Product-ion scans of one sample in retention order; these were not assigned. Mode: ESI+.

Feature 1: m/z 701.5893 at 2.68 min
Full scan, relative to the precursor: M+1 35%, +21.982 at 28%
Mid [10 to 50%]: 701.592
High [over 50%]: 184.079

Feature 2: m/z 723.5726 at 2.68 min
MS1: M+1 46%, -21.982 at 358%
Low [up to 10%]: 86.100 540.498
Mid [10 to 50%]: 184.081 664.499 701.588
High [over 50%]: 723.568

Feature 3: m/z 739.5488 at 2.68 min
Low [up to 10%]: 556.468
Mid [10 to 50%]: 542.513 666.507 680.472
High [over 50%]: 725.580 739.548

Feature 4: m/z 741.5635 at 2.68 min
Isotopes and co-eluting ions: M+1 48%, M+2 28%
Low [up to 10%]: 71.077 86.099 162.960 558.472 680.487 702.720 739.548
Mid [10 to 50%]: 682.490
High [over 50%]: 741.563

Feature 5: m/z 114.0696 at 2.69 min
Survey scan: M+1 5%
Mid [10 to 50%]: 43.031
High [over 50%]: 44.051

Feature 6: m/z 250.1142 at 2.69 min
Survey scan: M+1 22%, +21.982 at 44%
Low [up to 10%]: 44.050
High [over 50%]: 114.070

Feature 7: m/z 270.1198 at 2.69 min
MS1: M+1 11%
Mid [10 to 50%]: 114.069 137.069 138.071
High [over 50%]: 136.065

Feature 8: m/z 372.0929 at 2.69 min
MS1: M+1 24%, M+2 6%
Low [up to 10%]: 137.070 191.021
High [over 50%]: 136.065

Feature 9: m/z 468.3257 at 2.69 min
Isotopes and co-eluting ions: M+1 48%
Low [up to 10%]: 104.108 327.301 346.737 372.334
Mid [10 to 50%]: 136.067 191.027
High [over 50%]: 184.079

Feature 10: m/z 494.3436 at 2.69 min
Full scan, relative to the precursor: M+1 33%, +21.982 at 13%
High [over 50%]: 184.077

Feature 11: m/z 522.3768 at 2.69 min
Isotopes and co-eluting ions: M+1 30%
Mid [10 to 50%]: 504.363
High [over 50%]: 104.109 184.079 522.376

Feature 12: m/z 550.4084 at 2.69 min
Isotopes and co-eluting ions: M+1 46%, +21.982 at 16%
Low [up to 10%]: 504.357
Mid [10 to 50%]: 522.376 532.397
High [over 50%]: 104.108 184.079 550.408

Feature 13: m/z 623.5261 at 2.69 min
Low [up to 10%]: 57.072 71.087 81.077 83.083 93.074 95.090 105.074 110.918 113.928 117.072 121.035 129.048 136.064 201.175 207.038 210.977 239.254 241.176 258.005
Mid [10 to 50%]: 91.058 104.111 131.090 133.109 184.075 313.288 532.394
High [over 50%]: 550.408 623.532

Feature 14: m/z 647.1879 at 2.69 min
Low [up to 10%]: 184.079 511.128
Mid [10 to 50%]: 623.529 647.191
High [over 50%]: 136.067 512.122

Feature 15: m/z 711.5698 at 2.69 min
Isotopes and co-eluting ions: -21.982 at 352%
Low [up to 10%]: 69.076 71.074 72.915 86.103 104.112 136.070 177.047 195.155 199.135 283.060 285.057 287.051 337.063 340.057 341.022 350.203 391.058 393.067 424.878 444.073 445.042 446.065 528.506
Mid [10 to 50%]: 336.065 338.059 512.145 652.504
High [over 50%]: 711.574

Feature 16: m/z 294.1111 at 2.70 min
Low [up to 10%]: 99.029 113.043
High [over 50%]: 136.065

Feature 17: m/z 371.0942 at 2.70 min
Low [up to 10%]: 190.028
Mid [10 to 50%]: 112.052
High [over 50%]: 136.064

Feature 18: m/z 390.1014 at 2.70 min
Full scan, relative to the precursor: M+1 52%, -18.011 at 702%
Low [up to 10%]: 97.030 179.023 384.383 390.105
High [over 50%]: 136.064

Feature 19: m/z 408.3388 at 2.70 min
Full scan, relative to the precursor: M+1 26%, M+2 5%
Low [up to 10%]: 44.051 60.084 71.074 98.986 166.072 271.114
Mid [10 to 50%]: 86.097 125.002 136.062 184.079
High [over 50%]: 408.339

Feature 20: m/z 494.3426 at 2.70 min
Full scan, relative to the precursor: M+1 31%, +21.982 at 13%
High [over 50%]: 184.079

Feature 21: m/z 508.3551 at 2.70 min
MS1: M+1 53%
Low [up to 10%]: 476.345 490.345 494.358
Mid [10 to 50%]: 104.109 136.064 367.326 372.084
High [over 50%]: 184.079

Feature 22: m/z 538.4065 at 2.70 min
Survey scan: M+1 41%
Low [up to 10%]: 86.104 136.064 240.105 282.061 367.326 417.061 505.112
Mid [10 to 50%]: 281.056 283.053 508.396 520.393
High [over 50%]: 104.108 184.077 538.403

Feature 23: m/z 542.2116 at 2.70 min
Low [up to 10%]: 104.109 184.083 275.108 349.138 389.151 483.266 538.413
High [over 50%]: 136.064 407.150

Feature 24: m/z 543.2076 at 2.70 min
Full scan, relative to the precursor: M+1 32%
Low [up to 10%]: 276.100 350.139 390.138 407.150 543.211
High [over 50%]: 136.065 408.149

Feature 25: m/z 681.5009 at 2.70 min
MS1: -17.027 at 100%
Low [up to 10%]: 104.114 184.079 229.070 276.111 294.024 350.139 403.427 460.668 464.304 466.062 466.250 468.428 470.371 471.844 473.133 479.294 480.698 539.728 601.306 654.354 664.488
Mid [10 to 50%]: 268.114 360.126 390.136 543.204 681.510
High [over 50%]: 136.065 408.152

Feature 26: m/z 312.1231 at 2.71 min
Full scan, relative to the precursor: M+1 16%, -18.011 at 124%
High [over 50%]: 136.066

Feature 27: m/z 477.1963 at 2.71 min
Low [up to 10%]: 46.052 66.945 87.947 157.205 158.160 159.049 161.197 199.019 209.234 291.080 314.264 339.193 343.412 343.690 345.248 349.123 358.220 383.175 405.842 416.654 420.764 433.877 463.003
Mid [10 to 50%]: 126.082 210.080 212.153
High [over 50%]: 136.069 268.112

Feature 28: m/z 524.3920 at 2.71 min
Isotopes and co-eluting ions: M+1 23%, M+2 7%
Low [up to 10%]: 86.099
Mid [10 to 50%]: 506.386
High [over 50%]: 104.111 184.080 524.390

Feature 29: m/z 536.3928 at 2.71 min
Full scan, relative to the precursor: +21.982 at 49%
Low [up to 10%]: 147.071 395.372 415.055 518.386
Mid [10 to 50%]: 104.108 281.061 506.374 536.394
High [over 50%]: 184.080 524.396

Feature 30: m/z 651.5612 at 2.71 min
Low [up to 10%]: 63.911 67.055 83.086 95.088 104.108 117.051 119.069 126.902 159.073 173.127 175.149 195.148 201.136 208.036 225.270 237.240 265.845 272.748 281.071 341.321
Mid [10 to 50%]: 131.092 147.071 184.080 267.268 296.118 395.372 536.391
High [over 50%]: 651.562

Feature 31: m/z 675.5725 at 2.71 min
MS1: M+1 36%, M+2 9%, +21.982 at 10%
Low [up to 10%]: 675.574
High [over 50%]: 184.081

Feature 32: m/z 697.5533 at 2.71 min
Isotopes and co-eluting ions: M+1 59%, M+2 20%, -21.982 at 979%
Low [up to 10%]: 514.473
Mid [10 to 50%]: 638.474 675.563
High [over 50%]: 184.080 697.557

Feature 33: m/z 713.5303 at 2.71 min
Low [up to 10%]: 177.051 179.054 287.052 289.050 339.063 341.025 342.064 343.024 389.085 395.048 396.021 444.080 447.055 514.467 530.477
Mid [10 to 50%]: 285.048 336.071 391.067 393.070 446.060 448.072 638.463 654.453 697.561
High [over 50%]: 338.065 340.058 713.534

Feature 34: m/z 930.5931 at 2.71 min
Low [up to 10%]: 136.067 285.062 393.062 469.330 625.557 654.449
Mid [10 to 50%]: 653.569 713.542
High [over 50%]: 268.114

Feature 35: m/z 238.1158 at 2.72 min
Low [up to 10%]: 103.060
High [over 50%]: 120.084

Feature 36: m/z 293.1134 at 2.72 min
Low [up to 10%]: 103.057 119.038
High [over 50%]: 120.083 136.067

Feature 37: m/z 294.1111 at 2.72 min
Low [up to 10%]: 99.029 113.040
High [over 50%]: 136.064

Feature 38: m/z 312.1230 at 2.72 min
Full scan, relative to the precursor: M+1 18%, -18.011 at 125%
High [over 50%]: 136.066

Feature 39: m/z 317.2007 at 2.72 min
Low [up to 10%]: 67.055 74.007 76.023 85.033 87.027 91.054 95.089 101.045 107.089 116.053 122.037
Mid [10 to 50%]: 81.072 86.006 93.076 97.015 119.090 132.017 136.066 147.083 149.136 177.135 197.157 213.137 237.140 272.175 300.178
High [over 50%]: 196.178 254.169

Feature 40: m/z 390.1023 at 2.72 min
Low [up to 10%]: 137.069 179.026 219.016 254.171
High [over 50%]: 136.066

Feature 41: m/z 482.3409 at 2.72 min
Low [up to 10%]: 95.084 104.114 136.069 267.273 285.292 339.304 340.309 464.320
High [over 50%]: 184.076 341.316

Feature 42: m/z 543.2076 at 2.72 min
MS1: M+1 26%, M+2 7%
Low [up to 10%]: 276.096 390.136 543.212
High [over 50%]: 136.067 408.147

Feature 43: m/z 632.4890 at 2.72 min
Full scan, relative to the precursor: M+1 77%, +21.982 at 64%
Low [up to 10%]: 118.153 137.067 155.173 202.107 211.155 241.209 246.255 268.112 283.089 318.777 325.910 336.736 339.074 350.145 350.795 355.125 370.255 390.142 415.350 426.114 449.248 543.209 614.488
Mid [10 to 50%]: 104.111 136.069 184.080
High [over 50%]: 408.150 632.486

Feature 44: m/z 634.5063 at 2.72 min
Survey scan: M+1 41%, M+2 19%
Low [up to 10%]: 60.086 86.099 103.923 115.136 124.999 136.066 185.084 240.258 442.387 451.425 477.936 482.217 510.617 518.366 521.947 574.714 591.389 596.266 616.496 632.508
Mid [10 to 50%]: 104.111 184.083
High [over 50%]: 634.513

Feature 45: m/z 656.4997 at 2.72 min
Low [up to 10%]: 45.930 51.049 105.113 148.137 162.036 169.817 206.067 209.108 218.141 257.834 265.330 267.064 268.114 297.272 305.787 349.210 350.201 362.936 373.105 394.923 404.967 408.905
Mid [10 to 50%]: 104.108 184.072 408.144 543.212 620.295
High [over 50%]: 634.503

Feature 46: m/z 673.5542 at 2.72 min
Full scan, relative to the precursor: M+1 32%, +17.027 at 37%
High [over 50%]: 184.080

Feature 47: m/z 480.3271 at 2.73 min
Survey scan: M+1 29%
Low [up to 10%]: 104.112
High [over 50%]: 339.302

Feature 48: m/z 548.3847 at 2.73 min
Mid [10 to 50%]: 104.110 478.346 548.390
High [over 50%]: 184.080 496.364

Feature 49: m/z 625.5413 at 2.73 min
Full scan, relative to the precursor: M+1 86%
Low [up to 10%]: 67.055 69.072 71.087 81.073 91.053 93.069 95.085 97.109 105.070 107.085 109.102 111.121 119.089 121.109 123.124 131.089 133.105 135.120 145.103 149.137 151.150 171.127 203.184 265.269 341.314 393.308
Mid [10 to 50%]: 339.307
High [over 50%]: 625.540

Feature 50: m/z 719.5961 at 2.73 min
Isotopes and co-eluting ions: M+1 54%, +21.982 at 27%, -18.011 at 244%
Low [up to 10%]: 339.304 345.021 347.010 465.366
Mid [10 to 50%]: 625.533
High [over 50%]: 184.078

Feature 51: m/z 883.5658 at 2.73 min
Low [up to 10%]: 149.835 153.919 157.107 192.089 223.763 232.740 257.789 262.060 283.319 291.949 293.189 318.838 342.369 343.001 344.423 344.807 367.281 394.379 395.043 416.902 423.053 437.013
Mid [10 to 50%]: 184.076 311.252 313.284 719.595
High [over 50%]: 623.531 883.570

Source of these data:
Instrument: ABI Sciex 6600 TripleTOF
Run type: pooled QC
This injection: material: Breast cancer cells; chromatography: Reversed phase; ACQUITY UPLC BEH Amide (100 x 2.1mm,1.7um); sample source: MCF-7 cell; treatment: quality control
Data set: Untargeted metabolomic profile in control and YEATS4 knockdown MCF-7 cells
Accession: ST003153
